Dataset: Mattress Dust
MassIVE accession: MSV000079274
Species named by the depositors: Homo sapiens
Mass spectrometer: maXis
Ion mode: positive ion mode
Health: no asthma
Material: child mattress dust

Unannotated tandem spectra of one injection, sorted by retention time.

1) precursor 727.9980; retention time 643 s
>40%:
177.1113	133.0843	144.0762	166.0887	221.1412
10-40%:
188.1036	377.2126	210.1198	333.1859	341.3417	124.0841	135.1000	117.0878	419.2346

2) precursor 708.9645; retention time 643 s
>40%:
708.9644
<10%:
133.0858	177.1123	144.0747	210.1149	188.0986	166.0918	221.1345	254.1393	701.3853	333.1875	421.2374	232.1283	499.3555	289.1608	471.3314	134.0861	443.3106	485.3465	265.1644	399.2700	377.2114

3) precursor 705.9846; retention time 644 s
>40%:
133.0850	177.1109	166.0899	144.0758
10-40%:
377.2133	188.1028	221.1401	421.2456	210.1161	289.1622	117.0916	254.1416	333.1912	155.0937	515.3422	465.2591	485.3435	375.1924	134.0909	158.0948	336.2595	331.1748

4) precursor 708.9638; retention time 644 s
>40%:
708.9633
<10%:
133.0870	177.1126	166.0899	221.1380	144.0764	188.1037	333.1860	421.2327	499.3637	245.1299	701.3843	377.2160	385.3595

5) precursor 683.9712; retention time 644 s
>40%:
133.0851	177.1118	144.0765	166.0886
10-40%:
377.2135	333.1845	221.1372	210.1149	421.2391	178.1135	188.1019	111.1152	265.1629	455.3347	232.1318	117.0885	334.1931	289.1600	375.1965	471.3284	393.2053	314.2332

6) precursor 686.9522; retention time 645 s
>40%:
686.9500
<10%:
133.0859	377.2160	144.0771	166.0880	177.1122	499.3573	221.1424	210.1106	188.1019	331.1732	239.1550	421.2360	333.1873	658.3552	463.2505	613.3446	378.2206	455.3310	232.1304	122.0621	175.0941

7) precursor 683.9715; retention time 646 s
>40%:
177.1130	133.0854	144.0758	166.0882
10-40%:
188.1013	377.2128	421.2438	333.1867	221.1398	419.2209	210.1139	117.0924	199.1236	657.3561	134.0929	254.1428	513.3732	457.3140	131.0706	378.2210	161.1176	243.1227

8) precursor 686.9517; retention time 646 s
>40%:
686.9511
10-40%:
144.0744
<10%:
177.1106	133.0830	188.1016	377.2112	421.2291	166.0898	232.1303	117.0896	333.1882	178.1187	499.3589	199.0950	221.1398	210.1134	222.1412	276.1518	254.1375	375.2009

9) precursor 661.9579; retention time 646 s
>40%:
133.0852	177.1108	144.0762	166.0882	188.1017	333.1901	421.2397
10-40%:
377.2133	221.1379	210.1140	232.1277	117.0919	336.2529	419.2239	222.1393	243.1208	515.3486	463.2510	124.0800	595.3210	265.1639	499.3579

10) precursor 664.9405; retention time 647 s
>40%:
664.9385
<10%:
144.0767	166.0870	177.1106	133.0857	657.3628	232.1281	419.2246	421.2399	188.1045	178.1159	155.1768	221.1390	333.1853	210.1156	377.2124	658.3624	375.2034	613.3311	457.3170	463.2475	543.3806

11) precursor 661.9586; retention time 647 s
>40%:
133.0868	144.0773	177.1123	166.0890	377.2137
10-40%:
333.1878	188.1037	221.1376	421.2392	613.3386	134.0879	175.0950	419.2275	289.1607	210.1175	375.1999	265.1632	657.3640
<10%:
422.2342	117.0912	455.3353	571.4160

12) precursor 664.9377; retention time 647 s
>40%:
664.9379
<10%:
144.0754	133.0855	166.0888	177.1115	421.2386	221.1355	188.1038	422.2383	265.1605	333.1921	657.3646	377.2146	471.3237	331.1694	199.0931	289.1581	378.2162

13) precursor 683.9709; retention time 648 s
>40%:
133.0858	144.0776	177.1127	166.0878
10-40%:
314.2424

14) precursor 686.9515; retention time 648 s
>40%:
686.9503
10-40%:
642.4280	144.0756	166.0888
<10%:
188.1015	177.1127	377.2121	133.0863

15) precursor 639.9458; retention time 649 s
>40%:
133.0869	177.1108	144.0758	166.0894	377.2122
10-40%:
421.2396	188.1041	221.1396	333.1889	210.1163	499.3539	102.0686	567.2986	134.0866	178.1139	513.3699	289.1674	419.2225	232.1310	117.0903	557.4026	124.0821

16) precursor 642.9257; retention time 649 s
>40%:
642.9244
<10%:
166.0893	177.1108	144.0751	133.0857	421.2365	378.2133	210.1147	377.2108	331.1686	614.3458	221.1382	485.3453	569.3193	501.3426	420.2315	178.1169	385.2480

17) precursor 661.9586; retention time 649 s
>40%:
177.1115	133.0854	188.1032	144.0782
10-40%:
377.2156	657.3805	659.4655	620.9207	243.1273	421.2433	117.0913	232.1323

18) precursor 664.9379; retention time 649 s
>40%:
664.9359
<10%:
333.1924	133.0855

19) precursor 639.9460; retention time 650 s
>40%:
177.1131	133.0861	144.0759	188.1000
10-40%:
166.0875	377.2151	221.1351	333.1875	421.2371	210.1133	375.1998	613.3472	386.3774	336.2548	469.3479	289.1564	427.3000	471.3246	479.2407	283.2676	569.3037	117.0928

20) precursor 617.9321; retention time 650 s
>40%:
144.0754	177.1125	133.0862	166.0890	333.1890
10-40%:
188.1047	377.2144	421.2372	613.3344	419.2276	463.2531	507.2732	210.1125	178.1150	615.4437	221.1367	513.3864	175.0963	479.2407	331.1717	614.3436	465.2634

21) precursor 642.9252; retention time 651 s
>40%:
642.9232
<10%:
221.1381	133.0866	166.0896	144.0798	188.1015	377.2145	333.1866	177.1096	289.1647	253.2892

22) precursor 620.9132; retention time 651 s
>40%:
620.9113
<10%:
177.1129	144.0764	188.1032	166.0883	377.2147	133.0859	221.1352	210.1139	422.2305	507.2765	613.3364	333.1913	419.2301	513.3700	471.3350	178.1249	421.2389	289.1585	569.3112

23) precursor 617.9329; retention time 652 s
>40%:
133.0853	177.1116	144.0766	166.0893	188.1035	221.1378	421.2381
10-40%:
377.2119	117.0904	333.1884	613.3396	210.1150	569.3143	479.2415	146.0915	527.3926	523.2797	199.1198	283.2626	305.1636	427.3006	331.1750

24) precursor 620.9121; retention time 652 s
>40%:
620.9105
<10%:
177.1119	133.0849	144.0770	333.1863	421.2362	166.0895	377.2136	188.0992	221.1392	349.1729

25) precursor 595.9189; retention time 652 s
>40%:
133.0856	177.1115	377.2138	166.0896	144.0753
10-40%:
188.1009	333.1905	221.1382	569.3132	421.2432	513.3687	485.3400	525.2852	117.0896	499.3500	465.2659	516.3602	178.1127	419.2239	155.0987	122.0600	232.1297

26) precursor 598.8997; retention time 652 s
>40%:
598.8965
<10%:
177.1126	144.0774	133.0853	377.2140	221.1374	419.2229	333.1818	569.3101	513.3809	465.2665	463.2505

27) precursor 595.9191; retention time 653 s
>40%:
133.0855	177.1120	144.0771	166.0893	221.1378	188.1016
10-40%:
377.2127	463.2531	569.3111	333.1866	421.2393	289.1586	570.3209	124.0813	131.0697	499.3579	375.1986	465.2627	525.2876	155.0975	265.1630	102.0658

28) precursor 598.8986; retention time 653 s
>40%:
598.8982
<10%:
133.0864	177.1107	144.0745	421.2394	166.0884	569.3119	210.1160	188.1010	377.2146	525.2841	333.1887	265.1666	419.2251	117.0927	471.3286	473.2975

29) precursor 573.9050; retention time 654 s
>40%:
133.0856	177.1111	144.0762
10-40%:
166.0903	377.2153	571.4214	569.3151	421.2309	210.1155	333.1885	349.1893	199.0955	543.3878	334.1924	188.1047	419.2225	525.2772	89.0603	375.1939	222.1359	221.1369	124.0786

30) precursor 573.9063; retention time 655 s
>40%:
133.0852	144.0758	177.1117	569.3127	377.2148	221.1380
10-40%:
421.2360	333.1853	102.0670	419.2209	166.0895	265.1649	515.3676	117.0901	289.1649	210.1172	305.1562	525.2842	499.3610	378.2145	526.2944	513.3716

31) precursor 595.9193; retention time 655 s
>40%:
144.0737	166.0907	188.1021	177.1112	377.2131	133.0867	569.3165	421.2390	333.1876	221.1408

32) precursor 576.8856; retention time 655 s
>40%:
576.8848
10-40%:
144.0773
<10%:
133.0874	166.0889	177.1121	377.2168	221.1394	188.1041	500.3655	558.4039	499.3560	525.2833	210.1096	419.2343	569.3117	178.1174	507.2642

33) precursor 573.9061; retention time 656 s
>40%:
144.0767	133.0848	377.2126	177.1112	188.0977	166.0878
10-40%:
485.3373	421.2389	571.4156	122.0634	221.1389	569.3096

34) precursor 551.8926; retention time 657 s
>40%:
133.0856	144.0767	102.0668	177.1121	525.2880
10-40%:
166.0902	333.1924	117.0903	155.0971	221.1351	413.2819	178.1151	527.3933	188.1027	377.2155	419.2235	485.3492	421.2431	427.2972

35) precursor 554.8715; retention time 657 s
>40%:
554.8726
<10%:
144.0766	177.1097	133.0869	377.2199	166.0875	333.1886	221.1354	469.3469	421.2434	543.3836

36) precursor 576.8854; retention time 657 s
>40%:
576.8832
10-40%:
144.0759
<10%:
421.2367	177.1111	569.3100	166.0908

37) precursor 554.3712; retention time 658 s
>40%:
554.3701
<10%:
177.1116	144.0747	133.0847	421.2399	377.2120	333.1860	525.2881	527.4042	289.1628	166.0881	287.1459	199.0899	232.1303

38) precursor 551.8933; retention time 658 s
>40%:
133.0856	166.0896	177.1127	525.2881	144.0772	333.1862
10-40%:
377.2156	102.0679	188.1056	146.0948	210.1136	221.1370	289.1625

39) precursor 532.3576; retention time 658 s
>40%:
532.3559
<10%:
177.1084	133.0849	525.2897	144.0751	421.2603	333.1892	377.2113	166.0879

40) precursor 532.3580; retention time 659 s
>40%:
532.3571
<10%:
144.0755	133.0857	177.1103	166.0913	221.1377	525.2930	481.2668	375.2025	377.2148	421.2431	188.1020	333.1883	117.0911

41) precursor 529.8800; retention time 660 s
>40%:
177.1120	133.0850	166.0890	144.0777	377.2154	525.2831
10-40%:
333.1920	421.2363	526.2873	221.1345	131.0705	513.3774	283.1725	378.2211

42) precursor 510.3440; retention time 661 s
>40%:
510.3438
<10%:
188.1011	144.0766	177.1124	377.2204	166.0900	333.1850	455.3339	133.0852

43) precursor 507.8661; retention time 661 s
>40%:
133.0836	177.1110	481.2569	377.2162
10-40%:
144.0759	421.2327	221.1371	188.1020	419.2254

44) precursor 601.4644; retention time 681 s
>40%:
601.4643
